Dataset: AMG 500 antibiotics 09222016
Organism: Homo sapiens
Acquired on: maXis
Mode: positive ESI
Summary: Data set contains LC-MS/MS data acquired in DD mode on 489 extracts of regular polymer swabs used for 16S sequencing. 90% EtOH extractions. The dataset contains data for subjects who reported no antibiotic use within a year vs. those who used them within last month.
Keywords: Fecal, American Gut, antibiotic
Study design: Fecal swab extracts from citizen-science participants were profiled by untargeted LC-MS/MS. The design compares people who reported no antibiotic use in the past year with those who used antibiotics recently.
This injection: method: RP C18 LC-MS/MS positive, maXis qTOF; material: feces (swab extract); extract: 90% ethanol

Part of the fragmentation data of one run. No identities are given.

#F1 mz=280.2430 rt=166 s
215.1416:100 262.2268:88 216.1488:54 231.1766:45 263.2307:20 191.1346:17 205.1547:14 280.2441:11 232.1815:11 229.1598:11 203.1391:9 178.1242:9 189.1192:9 202.1296:9 204.1441:7 153.1096:7 217.1559:6 190.1261:5

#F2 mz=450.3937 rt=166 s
89.0820:100 133.1208:88 177.1577:30 80.0744:20 102.0937:19 124.1136:16 155.1387:14 87.0664:11 146.1320:11 131.1044:7 188.1532:7 447.8542:6 144.1108:5 193.0998:5 221.1986:4 107.0969:4 149.0600:4

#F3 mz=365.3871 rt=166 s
183.1968:100 156.1783:89 120.1165:11 184.2013:11 163.1933:8 97.0884:8 95.1112:7 157.1811:7 165.1261:6 143.1221:6 163.0696:6 282.2578:6 285.2564:5 183.0581:5 189.1931:5 137.0934:5 174.1086:5 233.1345:5

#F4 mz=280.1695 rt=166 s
262.1589:100 215.0856:45 216.0927:29 231.1162:29 263.1638:18 191.0856:13 280.1666:12 217.0966:8 205.1016:7 115.0528:7 203.0836:6 229.0987:5 202.0752:5

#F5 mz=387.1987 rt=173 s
387.1982:100 89.0604:4 385.2088:4 102.0696:3 385.1425:3 132.0758:3 80.0544:3 175.0738:3 205.1291:3 124.0772:3 84.0814:2 136.0840:2 371.1083:2 177.1111:2 283.1656:2 174.1026:2 190.1297:2 124.9983:2

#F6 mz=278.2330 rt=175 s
278.2331:100 215.0854:17 230.2112:12 191.0816:10 186.1774:6 229.1021:6 88.0736:6 204.0949:5 231.1102:5 141.0914:4 262.1566:4 187.1885:4 132.1029:4 137.0453:3 89.0805:3 190.0794:3 178.0795:3 209.0943:3

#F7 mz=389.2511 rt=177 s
389.2493:100 387.2357:47 89.0604:4 205.1349:4 387.1448:3 131.0861:3 157.0854:2 86.0927:2 249.1557:2 209.1349:2 144.0772:2 245.0426:2 102.1280:2 107.0884:2 124.0800:2 273.0909:2 195.1156:2 307.2055:2

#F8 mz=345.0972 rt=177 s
345.0962:100 301.0724:32 315.0508:30 284.0677:20 343.1734:17 287.0565:17 93.0667:13 311.0684:13 199.0280:11 299.0589:10 330.0672:10 153.0214:9 312.0745:8 313.0628:8 283.0577:7 171.0268:7 125.0964:7 137.0966:7

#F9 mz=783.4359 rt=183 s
783.4352:100 215.1262:4 133.0899:3 216.1295:3 595.3271:3 89.0569:3 171.1131:2 237.0803:2 177.1138:2 241.1390:2 112.0398:2 445.0902:2 779.9225:2 781.4246:2 283.1769:2 589.6722:2 779.4641:2 144.0777:2

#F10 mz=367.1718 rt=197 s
367.1740:100 307.1537:45 308.1523:17 147.1204:13 365.2354:7 290.2028:6 365.1992:6 345.1071:6 101.0087:6 129.0572:6 225.1476:6 349.2152:5 306.1137:5 192.0520:5 150.1432:5 348.2197:5 199.0943:5 116.0689:5

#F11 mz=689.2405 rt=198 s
689.2406:100 124.0791:10 146.0934:7 177.1103:7 89.0605:6 175.1148:5 133.0852:4 131.0865:4 190.9543:4 550.1316:4 91.0820:4 518.3051:4 686.4114:4 309.1871:4 430.1228:4 539.3522:4 591.4064:3 171.1192:3

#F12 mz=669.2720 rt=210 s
669.2717:100 227.1425:12 609.2355:11 185.1341:9 317.1188:8 169.1192:8 335.1279:8 154.0790:8 129.0714:7 550.2406:7 155.0825:7 89.0574:7 165.0701:7 667.2824:6 141.0700:6 667.3521:6 116.0602:6 135.0849:6

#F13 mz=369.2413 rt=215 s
132.0111:100 121.0630:63 367.1740:50 211.1456:49 307.1534:49 310.1853:48 179.1018:47 351.2314:41 324.2393:39 324.1955:38 146.0252:36 192.0316:36 86.0051:32 129.0707:31 195.1144:29 235.1784:28 269.1093:28 128.0707:28

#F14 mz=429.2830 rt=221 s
133.0642:100 429.2826:96 297.1392:13 142.0806:8 134.0661:8 387.2320:7 149.1356:6 427.2376:5 111.0426:5 107.0848:5 421.1623:4

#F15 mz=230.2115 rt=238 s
230.2117:100 202.2154:49 212.2016:31 184.2074:9 212.2378:4 202.1619:3 99.0771:2 190.0289:2

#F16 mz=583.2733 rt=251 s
583.2728:100 581.2942:91 523.2520:8 201.1632:6 463.2258:6 461.2561:6 159.1166:5 145.1017:5 89.0597:4 119.0843:4 521.2806:4 401.2305:4

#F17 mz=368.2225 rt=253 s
345.2132:100 327.1980:31 249.1918:19 328.2079:15 309.1929:12 366.1942:12 91.0530:12 123.1198:10 251.1654:10 129.0520:10 135.1167:9 347.2109:9 350.2636:9 138.0685:8 307.1211:8 147.1151:7 247.1649:7 277.0063:7

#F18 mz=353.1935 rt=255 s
353.1945:100 293.1738:31 95.0851:9 351.2082:9 294.1740:7 291.1894:5 233.1927:4 331.1888:4 151.1460:3 96.0866:2 109.1012:2 81.0678:2 169.1564:2 313.1839:2 233.1479:2 180.0694:2 82.0024:2 97.0627:1

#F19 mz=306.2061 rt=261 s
244.1700:100 306.2069:64 229.1451:48 245.1729:23 214.1213:9 230.1476:6 188.1067:6 201.1131:5 173.0833:4

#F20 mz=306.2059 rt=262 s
244.1700:100 306.2068:77 229.1458:53 245.1723:20 173.0845:11 214.1262:10 230.1494:8 188.1063:7 172.0745:5

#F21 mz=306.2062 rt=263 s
244.1700:100 229.1458:56 306.2067:52 245.1718:15 214.1242:13 230.1479:10 173.0823:8

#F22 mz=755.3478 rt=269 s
753.3665:100 755.3461:89 513.2831:14 453.2592:14 575.2792:13 393.2380:12 573.3018:12 515.2634:11 253.1950:10 313.2163:10 695.3234:9 635.3061:8 693.3431:8 143.0825:7 155.0851:7 574.3069:7 89.0579:6 752.3877:6

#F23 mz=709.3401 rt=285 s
709.3418:100 469.2556:21 529.2769:14 649.3288:13 409.2334:11 589.2998:10 590.2961:6 135.1150:5 530.2770:4 175.1050:4 97.0672:4 439.2358:4 81.0703:4 145.0983:4 707.3369:4 531.3380:3 115.0528:3 119.0834:3

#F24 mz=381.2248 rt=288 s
381.2250:100 321.2045:21 121.1014:3 341.2123:3 261.1889:3 359.2278:3 95.0851:3 131.0862:2 322.2004:2 83.0834:2 171.0135:2 153.0491:2 207.1833:1 162.0999:1 316.1432:1 319.2324:1 111.1143:1 172.0085:1

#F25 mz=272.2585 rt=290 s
272.2590:100 230.2493:77 270.3174:27 254.2487:17 231.2517:17 212.2379:12 81.0693:9 175.1474:6 95.0860:5 158.1919:4 93.0661:4 214.0906:3 255.2488:3 189.1596:3

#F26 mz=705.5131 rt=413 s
705.5132:100 703.4618:19 131.0853:1 184.0736:1 703.3878:1

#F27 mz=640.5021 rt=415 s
297.2789:100 637.3964:21 89.0591:20 133.0845:18 298.2835:16 177.1132:12 640.4984:11 283.2624:11 623.4736:7 638.3965:7 311.2944:7 624.4690:5

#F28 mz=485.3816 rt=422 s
485.3817:100 311.2953:17 312.2986:4 95.0838:2 81.0695:1 313.3004:1 137.1335:1 89.0599:1 85.0997:1 481.2502:1 267.2644:1 123.1182:1

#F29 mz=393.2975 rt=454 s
393.2976:100 149.0224:20 167.0338:4 150.0267:2 281.1687:1

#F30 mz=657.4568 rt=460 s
657.4563:100 654.4659:13 311.2963:9 655.4694:4 312.3003:3 653.4612:2 313.2996:1 373.1794:1 133.0832:1 637.4825:1 89.0599:1 638.4968:1 597.4358:1
